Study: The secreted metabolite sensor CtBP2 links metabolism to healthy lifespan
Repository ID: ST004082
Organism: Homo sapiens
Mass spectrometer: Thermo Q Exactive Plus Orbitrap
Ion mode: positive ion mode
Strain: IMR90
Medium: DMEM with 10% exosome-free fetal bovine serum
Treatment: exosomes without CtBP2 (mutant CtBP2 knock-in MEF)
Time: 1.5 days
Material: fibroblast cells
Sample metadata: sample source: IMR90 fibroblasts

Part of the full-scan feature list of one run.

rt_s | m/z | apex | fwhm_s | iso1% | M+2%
130 | 150.969 | 2.3e5 | 63 | 2 | 1
181 | 622.029 | 1.2e6 | 102 | - | -
195 | 290.847 | 1.2e7 | 4 | 3 | 21
195 | 206.886 | 7.6e6 | 4 | - | -
195 | 542.731 | 5.4e6 | 3 | 6 | 33
195 | 458.769 | 4.8e6 | 3 | 5 | 27
195 | 374.808 | 3.6e6 | 4 | 4 | 23
195 | 626.692 | 2.1e6 | 3 | 26 | 36
195 | 710.653 | 1.2e6 | 3 | 48 | 45
195 | 668.673 | 6.7e5 | 2 | - | -
195 | 794.613 | 6.4e5 | 2 | 74 | 55
195 | 752.632 | 5.6e5 | 2 | - | -
195 | 584.711 | 4.6e5 | 2 | - | -
195 | 878.574 | 3.7e5 | 2 | 80 | 64
195 | 836.593 | 3.7e5 | 2 | - | -
195 | 122.924 | 1.2e7 | 3 | 1 | 10
195 | 208.884 | 1.1e6 | 5 | 2 | -
195 | 669.672 | 6.0e5 | 3 | 45 | 17
195 | 753.632 | 5.1e5 | 3 | 56 | 25
195 | 837.592 | 4.1e5 | 3 | 45 | 30
195 | 585.710 | 2.9e5 | 3 | 52 | 16
195 | 713.651 | 1.6e5 | 4 | 67 | -
196 | 546.727 | 3.3e5 | 5 | 10 | -
196 | 462.765 | 2.4e5 | 5 | 7 | 13
196 | 60.302 | 2.0e5 | 4 | - | -
197 | 124.922 | 1.3e6 | 2 | 1 | 5
197 | 630.688 | 1.5e5 | 5 | 8 | -
197 | 122.924 | 6.8e6 | 3 | - | -
198 | 294.843 | 2.7e5 | 6 | 4 | 7
198 | 65.060 | 3.0e5 | 5 | 3 | -
199 | 122.924 | 2.2e6 | 3 | - | -
199 | 659.985 | 7.7e5 | 15 | 12 | 16
202 | 122.924 | 2.9e5 | 2 | - | -
210 | 708.112 | 2.5e5 | 3 | 15 | 2
211 | 203.223 | 4.6e5 | 2 | 10 | -
245 | 166.986 | 2.0e6 | 2 | 2 | 1
245 | 146.996 | 5.4e5 | 2 | - | -
245 | 143.997 | 1.7e5 | 2 | - | -
246 | 102.970 | 1.6e6 | 2 | 1 | -
246 | 181.002 | 7.7e5 | 2 | 2 | -
246 | 153.007 | 6.7e5 | 2 | 2 | -
246 | 165.007 | 5.3e5 | 2 | 4 | 1
246 | 209.033 | 1.9e5 | 2 | 5 | -
246 | 65.060 | 2.7e5 | 2 | - | -
247 | 84.960 | 5.8e5 | 2 | - | -
256 | 622.029 | 8.8e5 | 54 | 12 | 2
258 | 681.076 | 4.2e5 | 2 | 14 | 2
259 | 226.951 | 2.3e6 | 2 | 3 | 1
259 | 90.977 | 2.0e6 | 2 | 1 | -
259 | 158.964 | 1.4e6 | 3 | 2 | 1
259 | 294.938 | 8.6e5 | 2 | 4 | 2
259 | 362.926 | 6.5e5 | 2 | 5 | 2
259 | 430.913 | 5.6e5 | 2 | 6 | 2
259 | 498.901 | 3.7e5 | 2 | 7 | 2
259 | 566.888 | 2.5e5 | 2 | 8 | 3
259 | 634.875 | 1.5e5 | 2 | 10 | -
260 | 644.010 | 4.2e5 | 5 | 12 | 2
260 | 90.977 | 1.4e6 | 3 | 1 | -
262 | 659.985 | 4.1e5 | 3 | 12 | -
263 | 151.045 | 6.8e5 | 2 | - | -
263 | 119.019 | 3.0e7 | 3 | 13 | -
263 | 132.998 | 4.1e6 | 2 | 12 | 14
263 | 147.013 | 3.3e6 | 2 | 3 | -
263 | 86.993 | 3.2e6 | 3 | 1 | 13
263 | 114.987 | 1.3e6 | 2 | 10 | 11
263 | 102.009 | 1.0e6 | 2 | 6 | -
263 | 106.004 | 8.1e5 | 2 | 6 | -
263 | 131.019 | 7.1e5 | 3 | 3 | 12
263 | 128.019 | 5.6e5 | 3 | 3 | 12
263 | 148.014 | 4.1e5 | 2 | - | -
263 | 142.035 | 4.0e5 | 2 | 4 | 12
263 | 87.993 | 3.9e5 | 3 | 5 | -
263 | 214.988 | 2.5e5 | 2 | 20 | -
263 | 200.972 | 2.4e5 | 2 | - | -
263 | 110.009 | 1.9e5 | 2 | 10 | -
264 | 119.019 | 2.3e7 | 2 | 2 | -
264 | 133.034 | 1.0e7 | 3 | 3 | 1
264 | 137.029 | 8.0e6 | 2 | 0 | 14
264 | 165.024 | 3.7e6 | 2 | 4 | 13
264 | 232.999 | 2.6e6 | 3 | 2 | 28
264 | 218.983 | 1.6e6 | 3 | 2 | 23
264 | 247.015 | 1.4e6 | 3 | 26 | 30
264 | 134.035 | 1.3e6 | 3 | 9 | -
264 | 234.000 | 6.2e5 | 3 | 8 | 15
264 | 219.984 | 3.1e5 | 3 | 9 | 13
264 | 153.006 | 2.0e5 | 2 | - | -
264 | 151.045 | 8.7e6 | 4 | 3 | 14
264 | 105.003 | 2.3e6 | 2 | 3 | 38
264 | 152.046 | 1.2e6 | 2 | 11 | 3
264 | 138.030 | 8.7e5 | 3 | 10 | 2
264 | 65.060 | 4.9e5 | 3 | - | -
264 | 166.025 | 4.2e5 | 3 | 13 | -
264 | 179.040 | 3.9e5 | 2 | 6 | 18
264 | 346.979 | 1.9e5 | 2 | - | -
265 | 137.029 | 6.8e6 | 3 | 0 | 16
265 | 165.024 | 3.8e6 | 3 | 4 | 13
265 | 120.020 | 2.4e6 | 2 | - | -
265 | 102.010 | 4.0e5 | 2 | - | -
265 | 179.003 | 1.8e5 | 2 | - | -
265 | 151.009 | 1.9e6 | 4 | 2 | 2
265 | 149.029 | 5.5e5 | 5 | 4 | 18
265 | 152.009 | 2.2e5 | 4 | 14 | -
265 | 125.011 | 1.5e5 | 4 | - | -
266 | 105.003 | 2.5e6 | 2 | - | -
266 | 193.055 | 1.6e5 | 5 | 4 | -
266 | 65.060 | 2.8e5 | 2 | 3 | -
274 | 137.029 | 1.0e6 | 5 | - | -
275 | 158.963 | 1.7e5 | 3 | 3 | 80
276 | 150.969 | 3.1e5 | 4 | 2 | 7
276 | 151.009 | 2.9e5 | 2 | 12 | 1
276 | 105.003 | 2.5e5 | 2 | 12 | 16
276 | 84.960 | 1.8e5 | 2 | - | -
276 | 121.016 | 1.5e5 | 2 | - | -
276 | 139.027 | 1.5e5 | 2 | - | -
276 | 659.985 | 5.1e5 | 11 | 13 | 8
284 | 161.128 | 3.5e6 | 2 | 8 | -
286 | 659.984 | 4.0e5 | 5 | - | -
292 | 622.029 | 9.6e5 | 47 | - | -
292 | 201.196 | 2.3e5 | 2 | 10 | -
300 | 683.081 | 2.6e5 | 2 | 14 | 3
300 | 62.060 | 2.5e5 | 2 | - | -
307 | 659.984 | 4.3e5 | 6 | 13 | 8
307 | 151.045 | 1.5e5 | 2 | 10 | 12
309 | 265.111 | 1.6e6 | 2 | 13 | 4
309 | 298.187 | 1.9e5 | 2 | 14 | -
309 | 149.597 | 1.6e5 | 2 | - | -
313 | 659.984 | 3.2e5 | 5 | 11 | 7
319 | 123.594 | 1.5e5 | 2 | - | -
320 | 246.181 | 3.1e5 | 2 | 10 | 1
323 | 148.116 | 5.3e5 | 2 | 8 | -
323 | 104.107 | 1.3e7 | 2 | 4 | -
324 | 84.081 | 7.3e5 | 2 | 4 | -
324 | 293.218 | 5.9e5 | 3 | 12 | -
324 | 65.060 | 2.8e5 | 2 | 5 | -
324 | 147.109 | 2.3e5 | 2 | - | -
324 | 148.109 | 1.8e5 | 2 | 7 | -
325 | 84.081 | 7.0e5 | 3 | 4 | -
329 | 659.984 | 2.0e5 | 8 | - | -
335 | 175.119 | 1.8e7 | 2 | 0 | 1
335 | 176.122 | 1.7e6 | 2 | 3 | -
335 | 176.116 | 3.7e5 | 2 | 6 | -
335 | 349.230 | 2.2e5 | 2 | 15 | -
336 | 200.076 | 1.7e6 | 2 | 15 | -
336 | 399.144 | 1.3e6 | 2 | 15 | 3
336 | 298.096 | 3.5e5 | 2 | 10 | 5
336 | 65.060 | 3.2e5 | 2 | 3 | -
336 | 102.055 | 2.3e5 | 2 | 3 | -
337 | 189.159 | 1.9e5 | 2 | 16 | -
341 | 659.984 | 2.3e5 | 6 | 12 | 9
342 | 343.144 | 2.6e5 | 8 | 27 | -
343 | 130.602 | 1.5e5 | 3 | - | -
344 | 114.066 | 1.7e6 | 2 | 4 | -
344 | 227.125 | 1.7e5 | 2 | - | -
344 | 156.076 | 3.1e7 | 2 | 0 | -
344 | 269.135 | 3.0e5 | 2 | - | -
345 | 156.076 | 3.0e7 | 2 | 0 | -
345 | 110.071 | 9.3e5 | 2 | 5 | -
345 | 311.145 | 7.8e5 | 2 | 13 | -
345 | 157.073 | 3.2e5 | 3 | 7 | -
345 | 137.070 | 2.7e5 | 2 | - | -
345 | 65.060 | 3.5e5 | 2 | 3 | -
346 | 141.102 | 7.9e5 | 2 | - | -
346 | 143.118 | 6.6e5 | 2 | 1 | -
346 | 90.055 | 2.2e6 | 2 | 3 | -
346 | 122.060 | 1.8e5 | 2 | 7 | -
346 | 254.149 | 1.6e5 | 3 | 13 | -
347 | 137.071 | 1.3e7 | 3 | 0 | -
347 | 141.102 | 2.8e6 | 3 | 8 | -
347 | 138.074 | 9.0e5 | 3 | 4 | 4
347 | 112.112 | 5.5e5 | 2 | 6 | -
347 | 140.090 | 5.1e5 | 3 | 3 | -
347 | 128.107 | 2.0e5 | 3 | 8 | -
347 | 273.134 | 1.9e5 | 2 | 18 | -
347 | 139.086 | 6.9e6 | 2 | 0 | -
347 | 114.128 | 7.8e5 | 3 | 7 | -
347 | 130.122 | 2.5e5 | 3 | 8 | -
347 | 145.133 | 2.1e5 | 2 | 8 | -
347 | 144.121 | 1.8e5 | 3 | 5 | -
350 | 144.605 | 2.1e5 | 3 | - | -
350 | 262.139 | 2.1e5 | 3 | 10 | -
351 | 123.055 | 7.5e5 | 2 | 6 | 1
353 | 170.092 | 1.5e5 | 2 | 14 | -
358 | 659.984 | 2.2e5 | 10 | 11 | 8
361 | 203.150 | 1.6e5 | 3 | 8 | -
363 | 104.071 | 2.0e6 | 2 | 4 | -
363 | 86.060 | 1.8e5 | 2 | 3 | -
369 | 188.115 | 4.6e5 | 2 | 17 | -
379 | 118.086 | 8.9e5 | 2 | 5 | -
381 | 150.969 | 1.8e5 | 29 | - | -
384 | 198.602 | 1.9e5 | 3 | 16 | -
388 | 243.183 | 5.5e5 | 2 | 27 | -
390 | 122.081 | 9.3e5 | 2 | 7 | 1
392 | 131.118 | 2.4e5 | 2 | - | -
393 | 76.039 | 2.8e7 | 3 | 0 | 1
393 | 151.071 | 9.1e5 | 3 | 3 | -
393 | 77.042 | 6.9e5 | 3 | - | -
394 | 76.039 | 2.5e7 | 2 | 0 | 1
394 | 622.029 | 1.2e6 | 35 | 12 | 2
395 | 76.039 | 1.3e7 | 2 | - | -
397 | 76.039 | 3.6e6 | 3 | - | -
398 | 162.112 | 1.6e6 | 2 | - | -
399 | 162.112 | 3.0e6 | 4 | 0 | -
400 | 163.116 | 2.3e5 | 5 | 3 | -
402 | 646.627 | 1.6e5 | 4 | - | -
403 | 76.039 | 6.0e5 | 2 | - | -
404 | 150.969 | 2.7e5 | 4 | 2 | -
406 | 170.081 | 9.3e5 | 2 | 9 | 1
406 | 770.732 | 1.7e5 | 4 | - | -
408 | 145.576 | 1.9e5 | 3 | - | -
408 | 163.084 | 1.1e6 | 2 | 22 | -
409 | 325.160 | 4.2e6 | 3 | 12 | 1
409 | 163.084 | 1.9e6 | 2 | 13 | -
409 | 163.107 | 2.6e5 | 3 | 6 | -
412 | 272.621 | 5.7e5 | 3 | 21 | -
412 | 309.165 | 1.6e5 | 3 | 12 | -
412 | 129.066 | 9.8e5 | 1 | 7 | 1
413 | 193.068 | 1.1e6 | 3 | 15 | -
413 | 385.128 | 3.4e5 | 3 | 16 | 5
413 | 168.065 | 1.8e5 | 3 | 9 | -
417 | 132.077 | 2.8e7 | 3 | 0 | -
417 | 133.080 | 1.2e6 | 2 | 1 | -
417 | 263.146 | 9.3e5 | 3 | 8 | -
417 | 133.073 | 3.0e5 | 3 | 3 | -
417 | 65.060 | 3.9e5 | 3 | 3 | -
417 | 706.081 | 1.8e5 | 3 | - | -
417 | 823.594 | 1.7e5 | 4 | 84 | -
418 | 828.088 | 3.4e5 | 3 | 76 | -
418 | 709.934 | 2.4e5 | 4 | - | -
418 | 710.077 | 2.2e5 | 4 | - | -
418 | 827.921 | 2.1e5 | 4 | 158 | -
418 | 709.790 | 1.9e5 | 3 | 8 | -
418 | 710.220 | 1.7e5 | 4 | - | -
418 | 147.076 | 2.6e5 | 2 | 7 | -
419 | 279.628 | 2.6e5 | 2 | 30 | -
422 | 557.817 | 2.7e5 | 4 | 3 | -
422 | 557.566 | 2.0e5 | 4 | 93 | -
424 | 204.123 | 9.3e5 | 2 | - | -
425 | 90.055 | 1.8e7 | 2 | 7 | 1
425 | 158.154 | 7.4e5 | 4 | 11 | -
425 | 205.126 | 4.2e5 | 2 | 7 | -
425 | 173.092 | 2.5e5 | 2 | 6 | 2
426 | 90.055 | 3.5e7 | 2 | 0 | 1
426 | 179.102 | 7.1e5 | 4 | 6 | -
426 | 90.055 | 3.4e7 | 2 | 0 | 1
427 | 65.060 | 2.5e5 | 4 | - | -
427 | 90.055 | 2.4e7 | 3 | 0 | -
428 | 132.077 | 3.8e5 | 3 | - | -
429 | 90.055 | 7.4e6 | 2 | - | -
431 | 163.071 | 1.7e5 | 4 | 5 | 2
433 | 90.055 | 4.9e5 | 2 | - | -
434 | 202.180 | 1.9e6 | 2 | - | -
434 | 90.055 | 2.8e5 | 4 | - | -
435 | 308.631 | 3.0e5 | 3 | 23 | -
436 | 202.180 | 2.7e7 | 4 | 12 | 1
436 | 65.060 | 3.0e5 | 2 | 4 | -
438 | 218.138 | 1.2e6 | 2 | 11 | 1
438 | 90.055 | 2.3e5 | 5 | - | -
446 | 337.142 | 2.8e5 | 3 | 27 | -
446 | 291.129 | 1.2e6 | 3 | 11 | 1
447 | 330.134 | 1.6e5 | 3 | 22 | -
448 | 175.107 | 1.7e5 | 2 | 9 | -
450 | 90.055 | 2.0e5 | 5 | - | -
450 | 177.087 | 1.5e5 | 7 | 6 | -
451 | 232.154 | 4.5e5 | 3 | 10 | 1
453 | 386.713 | 1.5e5 | 3 | 39 | -
455 | 104.071 | 5.8e5 | 2 | 4 | -
455 | 246.170 | 2.2e5 | 2 | - | -
455 | 138.581 | 1.9e5 | 2 | 1 | -
456 | 276.155 | 8.6e5 | 3 | 12 | 1
456 | 244.093 | 1.9e5 | 2 | 10 | -
456 | 246.169 | 5.9e5 | 2 | 13 | 1
456 | 145.049 | 2.1e5 | 2 | 5 | -
457 | 325.160 | 6.8e5 | 3 | 12 | 1
457 | 244.110 | 4.9e6 | 3 | 21 | -
457 | 487.213 | 1.1e6 | 3 | 18 | 3
460 | 189.123 | 2.9e5 | 2 | 11 | -
463 | 246.206 | 6.3e5 | 2 | - | -
463 | 132.077 | 2.0e5 | 6 | - | -
464 | 229.118 | 1.6e5 | 7 | 10 | 2
466 | 268.104 | 4.6e5 | 2 | 13 | 1
466 | 150.969 | 2.4e5 | 6 | 2 | 6
467 | 191.066 | 2.2e6 | 3 | 6 | 1
467 | 246.206 | 1.1e6 | 5 | 14 | 1
467 | 248.222 | 3.2e5 | 2 | - | -
467 | 205.082 | 6.7e5 | 2 | - | -
468 | 248.222 | 8.1e5 | 2 | 13 | -
468 | 223.074 | 3.8e5 | 3 | - | -
469 | 205.082 | 1.7e6 | 2 | 8 | 1
469 | 132.077 | 2.7e5 | 7 | - | -
469 | 119.089 | 1.6e5 | 2 | - | -
469 | 258.206 | 1.5e5 | 2 | 15 | -
470 | 223.074 | 8.2e6 | 3 | 8 | 4
470 | 72.081 | 5.2e5 | 2 | - | -
470 | 203.139 | 2.9e5 | 3 | 10 | -
471 | 118.086 | 4.4e7 | 2 | - | -
471 | 118.086 | 5.2e7 | 2 | 5 | -
471 | 72.081 | 2.8e6 | 3 | 4 | -
471 | 235.165 | 1.9e6 | 3 | 10 | 1
471 | 119.083 | 1.9e5 | 3 | - | -
472 | 65.060 | 3.4e5 | 4 | - | -
472 | 118.086 | 3.8e7 | 3 | 7 | -
472 | 106.050 | 6.1e5 | 2 | - | -
473 | 191.066 | 5.0e5 | 3 | 6 | -
474 | 60.044 | 2.5e5 | 2 | 4 | -
474 | 132.076 | 2.5e5 | 4 | - | -
475 | 106.050 | 2.7e7 | 4 | 0 | 1
475 | 107.053 | 8.9e5 | 3 | 1 | 1
475 | 88.039 | 8.1e5 | 3 | 3 | -
475 | 211.092 | 6.5e5 | 3 | 5 | 1
475 | 298.096 | 5.6e5 | 3 | 11 | 4
475 | 106.050 | 2.4e7 | 3 | 0 | 1
475 | 60.044 | 3.9e5 | 4 | 3 | -
476 | 107.053 | 8.2e5 | 4 | 1 | -
477 | 276.216 | 7.1e5 | 2 | 29 | 1
477 | 120.065 | 2.7e5 | 2 | 5 | -
478 | 276.216 | 1.5e6 | 2 | 14 | 1
480 | 132.102 | 6.4e7 | 2 | 0 | -
480 | 133.105 | 4.0e6 | 2 | 0 | -
480 | 263.196 | 2.9e6 | 3 | 11 | 1
480 | 65.060 | 2.9e5 | 2 | - | -
480 | 219.097 | 1.6e5 | 3 | 5 | -
480 | 170.057 | 1.6e5 | 3 | - | -
481 | 132.102 | 7.5e7 | 3 | 0 | -
481 | 133.105 | 4.9e6 | 3 | 0 | -
481 | 219.133 | 8.9e5 | 3 | 8 | 1
481 | 86.096 | 8.2e6 | 2 | 5 | -
482 | 65.060 | 3.5e5 | 3 | 4 | -
483 | 276.216 | 4.1e6 | 3 | 15 | 1
484 | 258.170 | 3.7e5 | 3 | 13 | -
484 | 130.086 | 2.4e5 | 2 | 7 | -
484 | 86.096 | 1.9e6 | 2 | - | -
485 | 132.102 | 4.8e7 | 3 | 0 | 1
485 | 86.096 | 6.0e6 | 3 | 6 | -
486 | 133.105 | 5.4e6 | 4 | 3 | -
486 | 263.196 | 3.1e6 | 3 | 12 | 1
486 | 65.060 | 2.5e5 | 2 | - | -
486 | 245.113 | 2.2e5 | 3 | 13 | -
486 | 86.096 | 6.7e6 | 2 | 5 | -
487 | 132.102 | 7.6e7 | 3 | 0 | -
488 | 316.211 | 4.9e5 | 4 | 18 | -
488 | 235.092 | 1.1e6 | 2 | 9 | 1
488 | 65.060 | 2.6e5 | 2 | - | -
489 | 132.077 | 1.7e6 | 2 | 5 | -
489 | 302.195 | 5.0e5 | 2 | - | -
489 | 221.076 | 1.5e5 | 3 | 7 | -
490 | 233.149 | 2.0e5 | 6 | 10 | 1
491 | 231.170 | 2.0e5 | 4 | 10 | -
492 | 302.196 | 2.0e6 | 3 | 16 | 1
492 | 132.077 | 1.6e6 | 3 | 0 | -
492 | 120.065 | 3.0e5 | 3 | 4 | -
493 | 132.102 | 1.1e6 | 3 | - | -
495 | 249.063 | 1.8e5 | 3 | 9 | -
496 | 231.097 | 1.8e5 | 5 | 8 | -
496 | 133.060 | 1.8e5 | 2 | - | -
497 | 274.273 | 9.9e5 | 2 | 15 | -
497 | 74.060 | 7.9e5 | 2 | 8 | -
497 | 146.117 | 2.1e5 | 3 | 5 | -
497 | 120.065 | 8.0e7 | 2 | 0 | 1
497 | 102.055 | 3.8e6 | 2 | 5 | 1
497 | 121.068 | 3.0e6 | 2 | 2 | 1
498 | 239.123 | 3.5e6 | 3 | 8 | 2
498 | 74.060 | 2.0e6 | 3 | 3 | -
498 | 120.065 | 8.0e7 | 2 | 0 | 1
498 | 102.055 | 4.7e6 | 3 | 4 | -
498 | 252.118 | 9.8e5 | 3 | 8 | -
499 | 265.114 | 1.1e6 | 3 | 9 | -
499 | 134.064 | 5.4e5 | 4 | 15 | -
499 | 65.060 | 4.2e5 | 4 | 2 | -
499 | 120.065 | 5.7e7 | 2 | 6 | -
499 | 87.055 | 2.5e5 | 4 | - | -
500 | 622.028 | 1.1e6 | 10 | 12 | 2
500 | 102.055 | 1.7e6 | 3 | - | -
501 | 74.060 | 4.2e5 | 2 | - | -
503 | 132.077 | 8.0e5 | 3 | 4 | -
505 | 132.077 | 7.6e5 | 2 | - | -
505 | 150.058 | 2.8e5 | 2 | - | -
505 | 261.144 | 1.5e5 | 6 | 13 | -
506 | 132.077 | 8.0e5 | 3 | - | -
506 | 276.118 | 1.6e5 | 3 | 11 | -
507 | 151.061 | 1.2e6 | 2 | 4 | 4
507 | 152.054 | 9.8e5 | 3 | 5 | -
507 | 104.053 | 3.6e5 | 2 | - | -
508 | 116.070 | 1.1e6 | 2 | - | -
508 | 133.031 | 1.0e6 | 2 | 5 | 3
508 | 151.057 | 1.7e5 | 3 | - | -
508 | 277.139 | 2.2e5 | 4 | 12 | -
508 | 102.055 | 1.6e5 | 5 | - | -
509 | 147.076 | 1.2e8 | 3 | 0 | 1
509 | 293.145 | 1.8e7 | 3 | 11 | 1
509 | 130.050 | 1.3e7 | 2 | 5 | 1
509 | 148.079 | 6.8e6 | 3 | 2 | 1
509 | 84.044 | 2.5e6 | 4 | 4 | -
509 | 585.283 | 1.1e6 | 3 | 45 | -
509 | 148.073 | 9.3e5 | 4 | 6 | -
509 | 101.071 | 3.6e5 | 4 | 4 | -
509 | 294.142 | 2.2e5 | 3 | - | -
509 | 439.214 | 1.6e5 | 3 | 8 | -
509 | 143.133 | 1.5e5 | 3 | - | -
509 | 130.050 | 1.2e7 | 4 | 6 | 1
509 | 512.248 | 2.5e5 | 3 | 42 | -
